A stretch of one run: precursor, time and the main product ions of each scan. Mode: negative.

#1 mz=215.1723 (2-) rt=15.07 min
{"mzs": [60.6186,116.9946,125.8725,126.8801,128.9949,157.8626,159.0416,166.9921,182.8596,194.9870,195.0069,197.1185,218.1476,218.1745], "intensities": [8,8,100,9,15,28,11,28,70,46,10,8,11,14]}

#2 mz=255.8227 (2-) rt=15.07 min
{"mzs": [201.8346,219.8455], "intensities": [2,100]}

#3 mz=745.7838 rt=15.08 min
{"mzs": [67.0977,81.0830,178.8053,210.0712,218.9308,255.2308,334.1163,745.7820], "intensities": [10,9,10,10,49,11,13,100]}

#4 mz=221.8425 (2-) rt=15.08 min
{"mzs": [99.9251,118.8990,121.0285,154.9920,162.8387,176.8371,176.9044,177.9119,186.8730,203.8317,203.8759,204.8837,218.9276,221.8425], "intensities": [1,1,1,1,12,6,1,1,1,2,1,2,1,100]}

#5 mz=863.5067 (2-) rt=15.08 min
{"mzs": [60.9368,60.9401,63.0245,78.3945,80.7420,175.4807,213.0140,301.6546,428.5521,701.8407,704.0117], "intensities": [45,48,21,22,22,26,100,58,26,46,26]}

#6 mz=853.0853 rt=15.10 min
{"mzs": [60.9395,60.9428,213.0152,325.8215,375.8519,701.8044,853.0878], "intensities": [60,24,27,22,20,33,100]}

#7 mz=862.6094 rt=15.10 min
{"mzs": [213.0148,301.6962,305.7922,328.2662,525.0286,532.8152], "intensities": [100,52,41,39,42,41]}

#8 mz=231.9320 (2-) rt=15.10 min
{"mzs": [84.9378,99.9249,100.9327,115.9199,116.9277,127.8695,129.9355,142.9436,143.9513,144.9231,157.9305,175.9415,186.9339,187.9416], "intensities": [22,83,37,56,46,25,33,32,46,24,14,100,47,61]}

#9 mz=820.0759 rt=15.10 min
{"mzs": [60.9464,60.9495,63.9940,299.9962,513.1677,709.6735,820.0787], "intensities": [22,13,12,11,13,26,100]}

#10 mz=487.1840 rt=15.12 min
{"mzs": [57.8959,60.9453,73.0397,85.0398,134.1526,173.0583,215.0499,251.1498,259.1067,381.0161,426.9796,446.9921,487.1833], "intensities": [2,8,67,7,3,9,46,3,100,3,4,3,61]}

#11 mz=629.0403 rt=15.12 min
{"mzs": [113.0381,134.8261,151.8162,219.0945,416.0298,493.5811,494.3018,521.0217,609.0404,629.0400], "intensities": [1,1,1,7,2,1,1,2,3,100]}

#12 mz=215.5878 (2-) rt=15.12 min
{"mzs": [61.9874,125.8724,126.8801,128.9949,153.1273,157.8627,159.0418,166.9924,170.8705,171.1022,182.8598,194.9878,195.0061,219.0926], "intensities": [4,100,7,6,4,29,5,12,5,4,15,20,6,13]}

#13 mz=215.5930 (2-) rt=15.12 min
{"mzs": [60.9413,125.8724,126.8802,128.9955,153.1270,157.8627,159.0427,166.9927,170.8701,182.8593,186.9999,194.9880,195.0065,197.1189], "intensities": [11,100,8,8,5,29,5,15,4,13,5,22,7,7]}

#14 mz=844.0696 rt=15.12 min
{"mzs": [60.9370,60.9401,157.8667,212.7836,315.0404,471.3503,743.3535], "intensities": [71,100,46,48,50,55,55]}

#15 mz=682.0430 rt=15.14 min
{"mzs": [92.9940,119.9649,143.0104,213.0144,229.0087,232.1582,239.0105,383.0303,453.0340,464.7307,649.0497,650.0522,653.1695,682.0441], "intensities": [3,2,13,31,3,2,4,3,100,2,3,10,2,70]}

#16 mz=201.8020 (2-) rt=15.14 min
{"mzs": [159.8933,164.8357,166.8327,201.8019,215.3171,219.8452], "intensities": [11,100,30,84,2,3]}

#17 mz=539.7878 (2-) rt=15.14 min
{"mzs": [60.9434,102.9481,103.9194,118.9426,146.9379,162.9335,174.8780,187.9414,190.9284,218.8682,236.8795,280.8693,519.0139,520.0216], "intensities": [31,46,16,32,100,30,42,47,46,35,30,58,18,20]}

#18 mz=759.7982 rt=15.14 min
{"mzs": [60.9500,712.2914,712.4320,759.7958], "intensities": [32,25,21,100]}

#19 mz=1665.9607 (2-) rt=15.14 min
{"mzs": [135.3320,151.3356,209.0735,301.6506,571.4319,650.9452,712.4786], "intensities": [24,28,27,75,27,30,100]}

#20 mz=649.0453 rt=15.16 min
{"mzs": [60.9474,180.8455,213.0147,347.0127,367.0213,387.0243,390.9234,435.0226,580.0483,629.0391,649.0464], "intensities": [3,1,3,2,1,2,1,21,2,3,100]}

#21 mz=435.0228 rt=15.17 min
{"mzs": [327.0055,347.0105,354.9829,374.9884,395.0025,415.0238,435.0234], "intensities": [3,2,1,1,1,3,100]}

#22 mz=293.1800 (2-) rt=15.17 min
{"mzs": [60.9409,96.9592,136.9513,151.1133,163.0738,164.8354,193.1598,216.9890,233.0027,242.9873,249.1865,252.9872,272.9963,293.1798], "intensities": [2,51,1,1,1,1,2,1,2,1,2,5,5,100]}

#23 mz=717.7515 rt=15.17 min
{"mzs": [60.9379,61.0334,277.1479,374.0610,702.1295,717.7520], "intensities": [26,12,10,11,14,100]}

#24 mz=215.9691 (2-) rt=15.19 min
{"mzs": [60.9407,61.9873,115.9206,125.8724,126.8803,127.8696,137.9993,153.1286,156.8946,157.8625,170.8706,172.9932,184.8587,195.9911], "intensities": [4,5,3,100,8,6,3,3,3,28,4,11,3,3]}

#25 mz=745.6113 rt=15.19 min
{"mzs": [60.9482,117.0961,150.8524,220.0432,321.7744,466.3025,623.4100,708.2294,728.3778], "intensities": [72,26,24,23,25,28,30,100,29]}

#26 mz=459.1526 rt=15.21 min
{"mzs": [199.0373,218.9679,218.9930,245.0910,459.1524], "intensities": [2,2,6,100,25]}

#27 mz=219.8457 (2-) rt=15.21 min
{"mzs": [129.8665,160.8415,166.8658,184.8758,201.8346,201.8791,202.8870,219.8455,237.8563], "intensities": [1,8,1,1,3,1,1,100,1]}

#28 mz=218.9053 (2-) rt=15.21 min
{"mzs": [60.9468,61.9871,132.9894,154.9922,160.8416,170.9868,174.9898,175.0370,178.9925,190.9925,198.9825,198.9999,201.8347,202.8879], "intensities": [13,17,15,14,74,29,100,13,40,18,41,52,23,13]}

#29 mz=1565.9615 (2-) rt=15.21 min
{"mzs": [126.6084,288.3249,301.6545,403.3371,686.1033,701.7818,762.1547], "intensities": [49,53,85,53,59,100,50]}

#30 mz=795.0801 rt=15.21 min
{"mzs": [60.9368,60.9399,100.0351,140.8361,206.2552,299.9960,447.4940,701.7509,795.0784], "intensities": [36,56,24,26,23,26,29,32,100]}

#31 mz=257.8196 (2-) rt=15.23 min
{"mzs": [219.8455,221.8424,257.8182], "intensities": [42,100,2]}

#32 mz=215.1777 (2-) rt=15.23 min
{"mzs": [116.9949,122.8943,125.8724,126.8805,128.9954,153.1280,157.8624,159.0426,166.9925,182.8592,194.9877,195.0065,197.1176,219.0947], "intensities": [8,7,100,6,13,10,29,11,26,52,45,8,6,12]}

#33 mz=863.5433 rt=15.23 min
{"mzs": [60.9462,131.1266,213.0142,435.0192,616.2323,709.2028,709.3311,746.8916], "intensities": [100,36,93,35,32,40,87,34]}

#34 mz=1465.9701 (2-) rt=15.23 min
{"mzs": [174.1432,212.2419,285.9651,301.7093,543.0379,709.3690,709.5128,791.8016,1082.9110,1087.1899], "intensities": [38,37,48,100,47,63,89,38,44,49]}

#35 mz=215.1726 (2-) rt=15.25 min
{"mzs": [60.6184,116.9948,125.8724,128.9949,153.1277,157.8625,159.0422,166.9917,167.0085,175.0005,182.8585,194.9880,195.0064,218.1666], "intensities": [12,11,100,15,20,40,12,39,10,8,66,65,11,28]}

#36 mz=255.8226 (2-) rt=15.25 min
{"mzs": [217.8505,219.8455,255.8218], "intensities": [2,100,2]}

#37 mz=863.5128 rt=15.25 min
{"mzs": [62.0619,91.8992,173.2161,201.2099,213.0145,218.9369,355.0010,396.9330,402.1900,480.2230,751.6871], "intensities": [23,25,24,25,86,100,27,22,24,24,26]}

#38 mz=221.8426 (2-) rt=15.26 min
{"mzs": [118.8983,121.0285,141.8673,162.8385,176.8365,176.9042,177.9122,186.8730,203.8319,203.8757,204.8844,219.3073,219.8450,221.8425], "intensities": [1,1,1,11,7,1,1,1,2,1,2,2,1,100]}

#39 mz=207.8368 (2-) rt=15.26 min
{"mzs": [125.8725,127.8695,157.8623,159.8596,161.8852,162.8386,163.8465,176.8586,207.8373,219.2961], "intensities": [49,100,14,23,7,39,41,3,5,4]}

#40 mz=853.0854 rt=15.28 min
{"mzs": [60.9421,104.0372,213.0144,366.3588,701.7948,853.0908], "intensities": [62,27,33,20,26,100]}

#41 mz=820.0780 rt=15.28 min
{"mzs": [58.0134,60.9409,76.9945,114.0081,354.0934,371.2146,386.2686,702.0249,747.6442,820.0709], "intensities": [12,30,13,15,12,15,15,16,15,100]}

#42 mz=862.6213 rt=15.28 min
{"mzs": [60.9403,60.9436,68.9814,88.9877,213.0147,313.1154,701.5769], "intensities": [50,98,48,44,86,43,100]}

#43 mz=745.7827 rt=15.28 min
{"mzs": [60.9385,63.9840,81.0374,235.2226,390.4817,701.5175,745.7811], "intensities": [20,8,9,10,11,12,100]}

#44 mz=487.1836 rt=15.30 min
{"mzs": [54.9933,60.9463,73.0397,85.0396,173.0581,215.0328,215.0589,259.1068,301.1173,301.7100,335.9292,447.0077,466.9899,487.1834], "intensities": [3,7,72,8,9,12,29,100,6,6,3,3,3,62]}

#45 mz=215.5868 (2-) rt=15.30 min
{"mzs": [60.9402,60.9437,61.9873,125.8725,126.8801,127.8697,128.9954,153.1282,157.8623,159.0426,166.9925,182.8588,194.9873,195.0061], "intensities": [7,7,5,100,8,5,7,4,28,6,22,25,31,7]}

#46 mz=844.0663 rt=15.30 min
{"mzs": [103.8229,202.6093,219.0852,331.3424,649.5302], "intensities": [22,23,100,22,24]}

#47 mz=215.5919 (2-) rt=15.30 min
{"mzs": [61.9874,125.8725,126.8804,127.8697,128.9945,157.8624,159.0422,166.9921,182.8579,194.9871,195.0066,197.1185,197.1376,219.0873], "intensities": [5,100,8,5,8,24,5,12,17,25,7,8,4,14]}

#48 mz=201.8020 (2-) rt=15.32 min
{"mzs": [159.8931,164.8356,166.8327,201.8019], "intensities": [9,100,31,87]}

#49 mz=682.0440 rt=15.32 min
{"mzs": [136.1032,143.0108,213.0144,229.0100,239.0116,321.1251,401.2128,407.0305,452.9665,453.0342,561.1716,650.0536,682.0443], "intensities": [4,23,41,5,7,4,4,6,7,100,4,10,43]}

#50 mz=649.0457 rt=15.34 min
{"mzs": [54.9459,197.1059,213.0146,215.9510,347.0117,367.0210,369.0818,387.0225,435.0228,541.0265,580.0509,629.0341,649.0461], "intensities": [1,1,3,12,2,2,1,3,18,1,2,4,100]}

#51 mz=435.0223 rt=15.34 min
{"mzs": [60.9422,206.1801,215.9091,215.9443,267.9072,283.8705,327.0048,347.0118,354.9833,367.0167,374.9883,395.0020,415.0217,435.0233], "intensities": [1,1,1,4,1,1,2,2,1,1,1,1,3,100]}

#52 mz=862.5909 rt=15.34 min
{"mzs": [60.9428,63.9241,213.0146,215.0576,399.3726,497.5824,515.2406,546.1408,703.3223], "intensities": [66,31,100,32,33,34,33,34,53]}

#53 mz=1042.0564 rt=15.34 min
{"mzs": [193.0566,408.9435,435.6719,486.1044,589.8806,777.3665,978.4527,1042.0452], "intensities": [29,30,32,30,31,33,37,100]}

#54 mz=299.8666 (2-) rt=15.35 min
{"mzs": [68.9947,112.9847,134.8938,187.9409,217.3796,219.8454,221.8424,246.8686,248.8662,260.8860,261.8929,262.8820,263.8899,299.8670], "intensities": [8,27,5,5,10,22,43,10,18,9,49,30,100,5]}

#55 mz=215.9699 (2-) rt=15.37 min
{"mzs": [60.5862,60.5894,61.9875,125.8725,126.8809,127.8701,157.8624,170.8704,172.9935,184.8587,195.9910,201.8676,219.0861,219.3426], "intensities": [3,3,5,100,6,3,32,4,12,5,4,4,12,3]}

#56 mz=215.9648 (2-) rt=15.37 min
{"mzs": [60.7145,60.7175,74.7083,75.1550,91.2260,102.1519,106.5172,119.2421,125.8725,126.8808,143.6711,157.8626,170.8715,172.9929], "intensities": [4,7,3,4,4,4,4,4,100,11,4,30,6,14]}

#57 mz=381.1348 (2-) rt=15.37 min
{"mzs": [60.7138,60.7166,96.9589,106.7151,154.0529,208.0755,216.4091,240.0646,300.9892,312.9893,320.9956,340.9821,360.9982,381.1344], "intensities": [2,4,3,2,9,10,18,11,3,2,6,15,9,100]}

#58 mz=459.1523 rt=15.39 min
{"mzs": [218.9746,218.9990,245.0909,398.9918,418.9940,438.9969,459.1526], "intensities": [4,3,100,3,3,3,29]}

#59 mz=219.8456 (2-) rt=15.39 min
{"mzs": [60.9403,129.8665,160.8417,184.8768,201.8347,201.8785,202.8867,219.8455], "intensities": [1,1,10,1,3,1,2,100]}

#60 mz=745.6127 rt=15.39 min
{"mzs": [89.9556,218.9968,219.0223,495.8472], "intensities": [33,100,87,37]}

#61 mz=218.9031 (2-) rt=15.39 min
{"mzs": [60.9401,61.9872,132.9900,154.9922,160.8417,170.9873,174.9896,175.0371,178.9925,190.9924,198.9804,199.0000,199.0174,201.8340], "intensities": [16,21,29,18,72,58,100,16,43,37,48,54,15,23]}

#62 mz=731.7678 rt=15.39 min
{"mzs": [60.9386,94.9614,261.9991,319.3705,374.8591,701.1235,731.7670], "intensities": [29,17,17,16,19,28,100]}

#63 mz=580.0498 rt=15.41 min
{"mzs": [161.0863,173.9555,218.1112,218.1367,367.0346,491.0492,559.0375,560.0405,580.0503], "intensities": [1,1,1,2,10,2,1,2,100]}

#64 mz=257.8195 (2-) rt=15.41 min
{"mzs": [219.1051,219.8456,221.8424,257.8199], "intensities": [3,44,100,3]}

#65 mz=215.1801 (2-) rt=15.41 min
{"mzs": [60.9425,116.9952,125.8725,126.8805,128.9954,153.1282,157.8624,159.0424,166.9924,170.8706,182.8598,194.9875,195.0060,197.1188], "intensities": [9,6,100,7,10,5,29,7,23,5,45,37,7,6]}

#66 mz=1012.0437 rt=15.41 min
{"mzs": [75.0412,121.1549,355.3978,710.0461,710.1881,1012.0363], "intensities": [15,14,14,29,28,100]}

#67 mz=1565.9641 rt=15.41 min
{"mzs": [120.9296,245.9176,301.7084,381.8858,576.1680,710.2577,968.3745], "intensities": [25,36,100,29,26,97,27]}

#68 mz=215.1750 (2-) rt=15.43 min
{"mzs": [116.9949,125.8724,126.8802,128.9952,153.1280,157.8626,159.0421,166.9921,170.8703,182.8590,194.9879,195.0068,197.1190,219.0967], "intensities": [9,100,7,9,8,30,8,22,6,43,37,7,5,7]}

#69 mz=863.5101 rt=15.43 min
{"mzs": [167.9635,213.0152,218.9881,219.0124,418.1376], "intensities": [29,100,67,82,36]}

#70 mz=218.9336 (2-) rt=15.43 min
{"mzs": [60.9410,61.9872,129.8664,132.9894,160.8417,170.9870,174.9894,175.0366,178.9928,190.9922,198.9826,198.9987,201.8345,201.8792], "intensities": [20,14,17,19,100,33,82,18,48,24,46,47,17,12]}

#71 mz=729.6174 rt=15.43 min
{"mzs": [52.7897,60.2055,60.6185,115.5097,118.4644,147.0470,218.1508], "intensities": [20,22,35,19,19,19,100]}

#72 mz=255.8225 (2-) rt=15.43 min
{"mzs": [217.8491,219.8456,255.8221], "intensities": [2,100,2]}

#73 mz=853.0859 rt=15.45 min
{"mzs": [61.0585,213.0143,268.1470,566.6682,827.4142,853.0870], "intensities": [15,21,17,16,16,100]}

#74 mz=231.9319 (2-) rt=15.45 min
{"mzs": [84.9377,99.9249,100.9325,115.9199,116.9277,127.8695,129.9357,142.9433,143.9513,144.9231,147.9463,175.9416,186.9342,187.9419], "intensities": [21,81,33,52,44,32,28,30,47,22,17,100,45,60]}

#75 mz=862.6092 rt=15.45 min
{"mzs": [60.9422,213.0141,332.8371,582.9536,676.3843,702.1456], "intensities": [75,100,32,35,35,48]}

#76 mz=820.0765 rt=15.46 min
{"mzs": [60.9401,60.9431,65.0620,106.8927,294.2047,701.8828,820.0719], "intensities": [24,35,16,16,17,36,100]}

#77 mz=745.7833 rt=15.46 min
{"mzs": [60.9379,75.0555,90.8993,105.9889,177.1350,273.3022,282.2545,701.8190,745.7859], "intensities": [20,9,11,9,9,10,11,12,100]}

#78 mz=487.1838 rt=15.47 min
{"mzs": [60.9439,60.9469,73.0398,85.0397,173.0582,215.0320,215.0571,259.1069,322.9916,406.9939,426.9856,487.1838], "intensities": [3,7,70,10,10,7,41,100,3,5,3,57]}

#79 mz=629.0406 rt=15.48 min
{"mzs": [53.9872,219.0890,407.1402,481.0092,609.0264,629.0389], "intensities": [1,6,2,2,2,100]}

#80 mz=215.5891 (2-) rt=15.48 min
{"mzs": [60.9408,125.8725,126.8802,127.8694,128.9946,157.8627,159.0422,166.9921,170.8702,175.0557,182.8595,194.9886,195.0063,197.1176], "intensities": [4,100,8,3,5,30,4,10,5,3,11,15,4,3]}

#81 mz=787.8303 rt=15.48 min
{"mzs": [56.0469,60.9423,486.7300,515.8636,701.8875,787.8331], "intensities": [17,59,21,22,38,100]}

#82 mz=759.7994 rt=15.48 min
{"mzs": [60.9393,69.8932,130.9995,172.8820,266.2153,425.2681,701.8715,759.7990], "intensities": [28,9,10,11,9,10,14,100]}

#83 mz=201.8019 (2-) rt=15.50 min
{"mzs": [159.8933,164.8356,166.8327,201.8019], "intensities": [19,100,31,84]}

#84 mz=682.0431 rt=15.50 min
{"mzs": [60.9414,119.0822,138.9922,143.0109,189.0389,213.0139,213.1484,229.0093,239.0105,244.0238,453.0337,494.6580,650.0528,682.0424], "intensities": [8,4,4,18,3,34,4,5,8,4,100,4,5,49]}

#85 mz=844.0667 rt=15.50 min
{"mzs": [67.9035,202.1532,216.0261,222.7965,283.0018,530.6182,702.6033], "intensities": [83,85,86,85,100,89,98]}

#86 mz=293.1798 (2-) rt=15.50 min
{"mzs": [55.3552,56.8929,60.9458,60.9488,61.5146,96.9592,127.5945,140.6754,193.1599,242.9868,244.9842,252.9865,272.9975,293.1797], "intensities": [1,1,2,1,1,46,1,1,2,1,3,5,5,100]}

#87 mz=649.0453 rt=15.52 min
{"mzs": [68.9765,103.0562,213.0150,215.9318,215.9586,270.8884,347.0123,367.0188,387.0247,435.0233,580.0513,609.0250,629.0387,649.0464], "intensities": [1,1,4,7,5,1,3,3,2,18,2,1,4,100]}

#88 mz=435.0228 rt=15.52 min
{"mzs": [149.1454,241.7333,306.9976,327.0050,347.0139,367.0154,374.9914,395.0020,415.0254,435.0235], "intensities": [1,1,1,2,3,1,1,1,2,100]}

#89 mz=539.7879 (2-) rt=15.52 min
{"mzs": [60.5934,102.9481,118.9428,146.9379,162.9325,174.8780,187.9424,190.9287,218.8693,218.9347,235.9283,236.8806,280.8702,352.8539], "intensities": [25,30,28,100,19,36,50,59,29,71,23,45,49,17]}

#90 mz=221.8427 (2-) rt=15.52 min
{"mzs": [60.8691,115.9196,118.8990,121.0285,154.9921,162.8386,176.8369,176.9046,203.8316,204.8840,215.2626,215.2883,219.8460,221.8425], "intensities": [1,1,1,2,1,16,6,1,2,1,6,1,1,100]}

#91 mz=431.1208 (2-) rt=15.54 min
{"mzs": [57.0084,60.8516,143.0494,171.0561,173.0581,199.0374,215.3382,215.3646,231.0102,231.0751,350.9888,370.9922,390.9922,411.0007], "intensities": [7,6,6,6,45,69,15,19,3,100,4,8,6,15]}

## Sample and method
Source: Danio rerio
Acquired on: Thermo Q Exactive HF-X Orbitrap
This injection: time: 4 weeks; material: muscle; genotype: wild type; method: reversed phase C18, positive/negative switching, lipidomics; chromatography: Reversed phase; ACQUITY UPLC BEH C18 (100 x 2.1mm,1.7um)
Data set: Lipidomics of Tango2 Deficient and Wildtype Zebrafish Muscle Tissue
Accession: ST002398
